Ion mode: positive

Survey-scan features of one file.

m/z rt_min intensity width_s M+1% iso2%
572.511 15.66 3.0e1 5 - -
113.966 15.66 3.0e1 3 - -
674.652 15.66 2.9e1 7 - -
637.645 15.66 2.5e1 8 - -
117.960 15.66 1.6e1 4 - -
508.271 15.66 1.1e1 3 - -
676.673 15.67 3.5e1 8 - -
165.994 15.67 2.7e1 7 - -
136.027 15.67 1.9e1 4 - -
629.577 15.67 1.8e1 6 - -
507.477 15.67 1.2e1 6 - -
646.638 15.68 4.3e1 5 - -
650.656 15.68 4.0e1 17 - -
142.992 15.68 3.4e1 15 - -
605.586 15.68 2.6e1 3 - -
541.560 15.68 1.9e1 3 - -
136.019 15.68 1.5e1 8 - -
146.981 15.69 3.8e1 21 - -
498.496 15.69 3.0e1 8 - -
401.287 15.69 2.3e1 3 - -
639.643 15.69 2.2e1 7 - -
114.015 15.69 1.8e1 12 - -
102.126 15.69 1.6e1 6 - -
495.479 15.69 1.3e1 5 - -
244.894 15.69 1.3e1 4 - -
618.586 15.70 5.6e1 2 - -
648.646 15.70 4.6e1 6 - -
510.505 15.70 4.6e1 6 - -
664.663 15.70 4.2e1 6 - -
660.640 15.70 3.9e1 13 61 -
183.967 15.70 1.4e1 6 - -
689.645 15.70 1.3e1 5 - -
692.678 15.71 2.8e1 4 - -
546.510 15.71 2.7e1 5 - -
684.640 15.71 2.6e1 11 - -
509.490 15.71 1.8e1 7 - -
101.967 15.71 1.2e1 7 - -
273.171 15.71 1.1e1 4 - -
638.639 15.72 4.2e1 5 - -
532.475 15.72 2.5e1 4 - -
710.665 15.72 1.7e1 6 - -
610.625 15.73 4.9e1 10 - -
642.591 15.73 4.2e1 4 - -
680.688 15.73 3.2e1 6 - -
651.655 15.73 2.0e1 4 - -
726.691 15.73 1.4e1 3 - -
355.281 15.73 1.1e1 4 - -
644.606 15.74 4.4e1 23 - -
486.498 15.74 1.7e1 9 - -
716.200 15.74 1.5e1 4 - -
656.613 15.75 2.6e1 4 - -
511.505 15.75 2.2e1 17 - -
609.617 15.75 4.1e1 20 - -
494.478 15.75 3.0e1 4 - -
715.201 15.75 2.0e1 7 - -
507.456 15.75 1.7e1 4 - -
454.431 15.75 1.2e1 5 - -
577.544 15.76 3.9e1 8 - -
541.550 15.76 2.9e1 12 - -
484.395 15.76 2.0e1 2 - -
641.583 15.76 1.3e1 5 - -
841.526 15.76 1.3e1 3 - -
113.964 15.76 1.3e1 7 - -
137.965 15.76 1.2e1 8 - -
532.487 15.77 2.9e1 4 - -
509.471 15.77 2.2e1 3 - -
557.591 15.77 1.3e1 5 - -
522.503 15.78 4.6e1 9 - -
595.588 15.78 3.8e1 17 - -
607.601 15.78 3.6e1 7 - -
621.615 15.78 3.6e1 9 - -
141.957 15.78 3.3e1 6 - -
482.469 15.78 2.5e1 5 - -
703.697 15.78 1.9e1 4 - -
574.532 15.79 5.5e1 21 - -
186.981 15.79 3.8e1 5 - -
523.501 15.79 3.1e1 6 - -
103.957 15.79 2.4e1 15 - -
679.698 15.79 2.2e1 4 - -
541.445 15.79 9.1e0 7 - -
600.552 15.80 3.6e1 4 - -
284.914 15.80 3.2e1 2 - -
527.544 15.80 1.8e1 5 - -
102.124 15.80 1.5e1 6 - -
141.988 15.80 4.8e1 3 - -
632.603 15.80 4.8e1 14 - -
354.202 15.80 2.6e1 5 - -
570.601 15.80 2.0e1 3 - -
573.512 15.80 2.0e1 7 - -
652.662 15.81 3.5e1 7 - -
496.481 15.81 3.1e1 8 - -
700.684 15.81 2.5e1 3 - -
528.555 15.81 2.2e1 4 - -
597.630 15.81 2.0e1 5 - -
927.250 15.81 1.9e1 4 - -
701.671 15.81 1.5e1 4 - -
619.599 15.82 3.4e1 9 - -
686.645 15.82 2.9e1 8 - -
647.618 15.82 2.8e1 3 - -
547.494 15.82 2.6e1 3 - -
698.662 15.82 2.1e1 4 - -
571.482 15.82 1.8e1 10 - -
470.473 15.82 1.7e1 6 - -
286.915 15.82 1.5e1 6 - -
591.561 15.83 4.2e1 14 - -
575.526 15.83 3.1e1 8 - -
688.674 15.83 2.6e1 6 - -
616.576 15.84 4.1e1 4 - -
555.567 15.84 3.5e1 7 - -
532.481 15.84 3.3e1 8 - -
549.512 15.84 2.9e1 6 - -
245.885 15.84 2.7e1 8 - -
692.702 15.84 2.3e1 4 - -
165.990 15.84 2.1e1 7 - -
530.477 15.84 1.7e1 5 - -
100.958 15.84 1.6e1 18 - -
937.572 15.84 1.5e1 5 - -
563.532 15.85 4.0e1 8 - -
605.572 15.85 3.9e1 5 - -
660.637 15.85 3.9e1 7 - -
609.603 15.85 3.0e1 4 - -
716.674 15.85 2.8e1 4 - -
651.651 15.85 2.6e1 4 - -
663.660 15.85 2.6e1 5 - -
492.450 15.85 2.0e1 14 - -
504.447 15.85 1.7e1 7 - -
732.741 15.85 1.3e1 6 - -
593.580 15.86 4.4e1 10 - -
642.597 15.86 3.3e1 6 - -
623.625 15.86 3.0e1 3 - -
165.994 15.86 2.7e1 5 - -
518.461 15.86 2.3e1 9 - -
521.484 15.86 2.2e1 8 - -
170.092 15.86 9.1e0 3 - -
560.524 15.86 3.5e1 4 - -
535.495 15.86 2.8e1 6 - -
506.462 15.86 2.5e1 9 - -
415.306 15.86 1.3e1 6 - -
217.105 15.86 1.1e1 4 - -
596.608 15.87 4.9e1 6 - -
664.672 15.87 4.5e1 13 - -
453.788 15.87 2.3e1 9 - -
101.507 15.87 2.3e1 14 - -
677.673 15.87 2.1e1 6 - -
927.254 15.87 2.1e1 8 - -
585.508 15.87 1.7e1 6 - -
662.668 15.88 4.3e1 4 - -
607.596 15.88 3.6e1 6 - -
666.690 15.88 2.8e1 4 - -
494.468 15.88 2.6e1 6 - -
639.667 15.88 2.4e1 5 - -
103.959 15.88 2.4e1 10 - -
650.646 15.89 5.3e1 13 - -
588.544 15.89 5.1e1 7 - -
512.515 15.89 3.4e1 4 - -
635.615 15.89 3.1e1 9 - -
597.591 15.89 3.0e1 4 - -
637.642 15.89 2.8e1 5 - -
525.510 15.89 2.7e1 5 - -
142.992 15.89 2.4e1 12 - -
485.361 15.89 1.5e1 5 - -
557.596 15.89 1.4e1 3 - -
503.445 15.89 1.3e1 5 - -
224.993 15.89 9.1e0 3 - -
525.522 15.90 3.4e1 5 - -
603.559 15.90 2.9e1 4 - -
659.618 15.90 1.8e1 5 - -
490.442 15.90 1.2e1 5 - -
560.513 15.91 4.7e1 37 - -
385.287 15.91 2.6e1 4 - -
687.663 15.91 2.0e1 3 - -
684.624 15.91 1.9e1 5 - -
495.468 15.91 1.4e1 4 - -
610.615 15.91 5.2e1 4 - -
577.557 15.91 4.5e1 6 - -
644.617 15.91 4.5e1 7 - -
690.673 15.91 3.7e1 8 - -
520.478 15.91 3.6e1 3 - -
633.610 15.91 3.3e1 19 - -
138.976 15.91 1.9e1 4 - -
717.692 15.91 1.3e1 6 - -
699.656 15.91 1.2e1 5 - -
496.481 15.92 3.7e1 10 - -
619.595 15.92 3.1e1 5 - -
663.668 15.92 2.6e1 6 - -
661.654 15.92 2.2e1 6 - -
141.955 15.92 2.0e1 6 - -
707.706 15.92 1.2e1 4 - -
636.632 15.93 5.5e1 5 - -
551.529 15.93 4.9e1 12 - -
548.518 15.93 4.8e1 7 - -
628.568 15.93 4.6e1 7 - -
561.518 15.93 3.1e1 16 - -
631.584 15.93 2.4e1 4 - -
710.650 15.93 2.2e1 4 - -
487.353 15.93 1.7e1 4 - -
399.315 15.93 1.6e1 5 - -
241.890 15.93 1.3e1 11 - -
436.376 15.93 9.7e0 7 - -
186.982 15.94 3.1e1 8 - -
665.665 15.94 2.7e1 6 - -
511.512 15.94 1.9e1 8 - -
526.533 15.95 5.4e1 10 - -
602.559 15.95 4.6e1 4 - -
630.596 15.95 4.6e1 16 - -
660.644 15.95 4.6e1 3 - -
284.908 15.95 2.6e1 5 - -
357.264 15.95 2.1e1 5 - -
675.661 15.95 2.0e1 3 - -
124.082 15.95 1.1e1 3 - -
424.375 15.95 8.1e0 4 - -
510.502 15.96 4.6e1 7 - -
638.658 15.96 4.4e1 4 - -
533.480 15.96 2.4e1 2 - -
715.194 15.96 2.3e1 11 - -
286.912 15.96 1.6e1 4 - -
509.323 15.96 9.7e0 4 - -
223.990 15.97 3.0e1 7 - -
523.508 15.97 2.9e1 6 - -
657.617 15.97 1.9e1 6 - -
170.097 15.97 1.3e1 5 - -
470.469 15.97 1.2e1 6 - -
632.613 15.97 5.4e1 14 - -
677.672 15.97 2.6e1 3 - -
704.683 15.97 2.4e1 8 - -
547.503 15.97 2.1e1 9 - -
663.464 15.97 2.0e1 6 - -
708.513 15.97 1.9e1 3 - -
640.554 15.97 1.5e1 4 - -
733.552 15.97 1.3e1 5 - -
182.188 15.98 3.4e1 8 - -
556.582 15.98 3.1e1 6 - -
407.329 15.98 2.1e1 5 - -
540.544 15.99 5.0e1 12 - -
579.570 15.99 3.9e1 4 - -
589.553 15.99 3.6e1 9 - -
563.531 15.99 3.6e1 3 - -
575.517 15.99 2.9e1 5 - -
666.704 15.99 2.8e1 7 - -
112.519 16.00 4.0e1 6 - -
635.630 16.00 3.8e1 17 - -
593.578 16.00 3.7e1 9 - -
145.953 16.00 3.3e1 6 - -
617.575 16.00 2.6e1 4 - -
615.547 16.00 2.3e1 12 - -
722.657 16.00 1.4e1 4 - -
454.428 16.00 1.4e1 4 - -
610.624 16.01 5.1e1 18 - -
676.672 16.01 4.6e1 18 - -
182.970 16.01 4.0e1 6 - -
656.605 16.01 2.7e1 4 - -
616.583 16.02 5.2e1 15 - -
525.518 16.02 2.9e1 3 - -
651.644 16.02 2.9e1 5 - -
284.913 16.02 2.5e1 5 - -
548.511 16.02 4.8e1 4 - -
645.616 16.02 2.3e1 4 - -
532.495 16.02 2.3e1 4 - -
339.345 16.02 2.0e1 2 - -
588.542 16.03 5.0e1 10 - -
498.497 16.03 3.5e1 7 43 -
615.561 16.03 2.7e1 7 - -
679.676 16.03 2.2e1 7 - -
466.437 16.03 1.6e1 4 - -
105.952 16.03 1.4e1 7 - -
397.292 16.03 1.3e1 4 - -
486.504 16.03 1.3e1 5 - -
141.979 16.04 5.4e1 5 - -
688.657 16.04 3.8e1 7 - -
549.517 16.04 3.5e1 6 - -
700.668 16.04 2.7e1 4 - -
103.956 16.04 2.6e1 12 - -
115.967 16.04 1.7e1 5 - -
524.515 16.05 5.4e1 10 - -
616.577 16.05 4.9e1 6 - -
638.662 16.05 4.2e1 6 - -
579.558 16.05 4.2e1 4 - -
551.532 16.05 3.9e1 7 - -
518.461 16.05 3.7e1 5 - -
522.496 16.06 4.5e1 4 - -
504.457 16.06 1.1e1 7 - -
652.651 16.07 4.4e1 4 - -
678.695 16.07 3.9e1 4 - -
628.575 16.07 3.5e1 3 - -
619.591 16.07 3.4e1 3 - -
633.617 16.07 3.4e1 9 - -
584.613 16.07 2.7e1 5 - -
484.491 16.07 2.6e1 9 - -
673.654 16.07 2.5e1 3 - -
541.546 16.07 2.1e1 5 - -
100.012 16.07 1.9e1 14 - -
494.819 16.07 1.3e1 4 - -
510.498 16.08 4.6e1 3 - -
686.661 16.08 3.2e1 8 - -
569.589 16.08 2.9e1 5 - -
615.551 16.08 2.3e1 5 - -
101.010 16.08 2.1e1 5 - -
530.460 16.08 2.1e1 4 - -
695.713 16.08 1.2e1 4 - -
623.624 16.08 3.2e1 5 - -
642.600 16.08 3.1e1 5 - -
525.511 16.08 2.7e1 4 - -
521.494 16.08 2.5e1 3 - -
102.093 16.08 1.5e1 3 - -
670.639 16.09 3.6e1 15 - -
666.680 16.09 3.3e1 3 - -
339.340 16.09 2.8e1 4 - -
657.614 16.09 2.7e1 3 - -
587.539 16.09 2.7e1 6 - -
558.506 16.09 2.2e1 11 - -
384.343 16.09 1.8e1 5 - -
602.563 16.10 5.1e1 5 - -
140.994 16.10 4.3e1 16 - -
182.964 16.10 3.9e1 5 - -
649.645 16.10 3.1e1 8 - -
443.336 16.10 3.0e1 4 - -
496.469 16.10 3.0e1 4 - -
716.711 16.10 2.0e1 4 - -
619.611 16.11 3.4e1 5 - -
182.191 16.11 3.0e1 4 - -
101.511 16.11 1.6e1 5 - -
700.639 16.12 3.4e1 3 - -
401.287 16.12 2.7e1 7 - -
535.502 16.12 2.7e1 8 - -
186.983 16.12 2.6e1 5 - -
678.676 16.13 4.4e1 5 - -
534.502 16.13 4.3e1 12 - -
574.538 16.13 3.9e1 7 - -
586.525 16.13 3.9e1 4 - -
539.530 16.13 2.7e1 6 - -
424.359 16.13 2.1e1 8 - -
284.906 16.13 2.0e1 5 - -
492.456 16.13 1.9e1 4 - -
527.537 16.13 1.9e1 4 - -
138.979 16.13 1.4e1 6 - -
674.654 16.13 4.2e1 8 - -
633.600 16.13 3.2e1 4 - -
561.509 16.13 2.9e1 7 - -
313.237 16.13 2.8e1 6 - -
528.545 16.13 2.5e1 10 - -
702.682 16.13 2.4e1 3 - -
718.717 16.13 2.1e1 7 - -
142.990 16.13 2.0e1 12 - -
661.635 16.14 2.9e1 3 - -
585.513 16.14 1.9e1 4 - -
380.331 16.14 1.5e1 5 - -
495.340 16.14 1.2e1 5 - -
393.310 16.14 1.1e1 5 - -
496.484 16.15 3.5e1 4 - -
523.495 16.15 2.9e1 7 - -
638.650 16.16 5.3e1 5 - -
575.525 16.16 2.6e1 4 - -
241.883 16.16 1.1e1 2 - -
616.572 16.17 5.0e1 14 - -
520.491 16.17 2.8e1 10 - -
494.463 16.17 2.5e1 4 - -
581.585 16.18 4.1e1 5 - -
243.883 16.18 4.0e1 4 - -
407.330 16.18 2.0e1 5 - -
511.499 16.18 1.9e1 3 - -
685.644 16.18 1.6e1 4 - -
319.293 16.19 5.5e1 4 - -
562.532 16.19 4.9e1 5 - -
553.547 16.19 4.1e1 12 - -
619.595 16.19 3.9e1 9 - -
591.565 16.19 3.7e1 10 - -
651.658 16.19 3.3e1 8 - -
586.533 16.19 3.1e1 10 - -
506.462 16.19 2.3e1 6 - -
530.467 16.19 1.8e1 5 - -
505.438 16.19 1.8e1 10 - -
696.630 16.19 1.4e1 3 - -
640.689 16.19 1.2e1 6 - -
549.512 16.19 3.5e1 8 - -
569.581 16.19 3.5e1 7 - -
556.571 16.19 3.2e1 5 - -
186.981 16.19 2.6e1 5 - -
136.025 16.19 2.4e1 3 - -
712.664 16.19 2.2e1 5 - -
673.634 16.19 2.2e1 4 - -
709.451 16.19 8.1e0 4 - -
660.634 16.20 5.3e1 17 - -
576.546 16.20 5.2e1 14 - -
577.546 16.20 4.4e1 11 - -
642.600 16.20 2.8e1 3 - -
535.495 16.20 2.8e1 5 - -
671.626 16.20 2.2e1 5 - -
384.350 16.20 1.8e1 5 - -
261.125 16.20 1.2e1 6 - -
719.720 16.20 1.0e1 9 - -
676.669 16.21 4.4e1 16 - -
630.597 16.21 4.3e1 6 - -
589.541 16.21 3.3e1 9 - -
546.498 16.21 3.2e1 6 - -
614.570 16.21 3.1e1 5 - -
217.105 16.21 2.4e1 9 - -
399.310 16.21 2.3e1 3 - -
510.493 16.22 4.4e1 6 - -
663.664 16.22 3.1e1 7 - -
508.471 16.22 3.0e1 6 - -
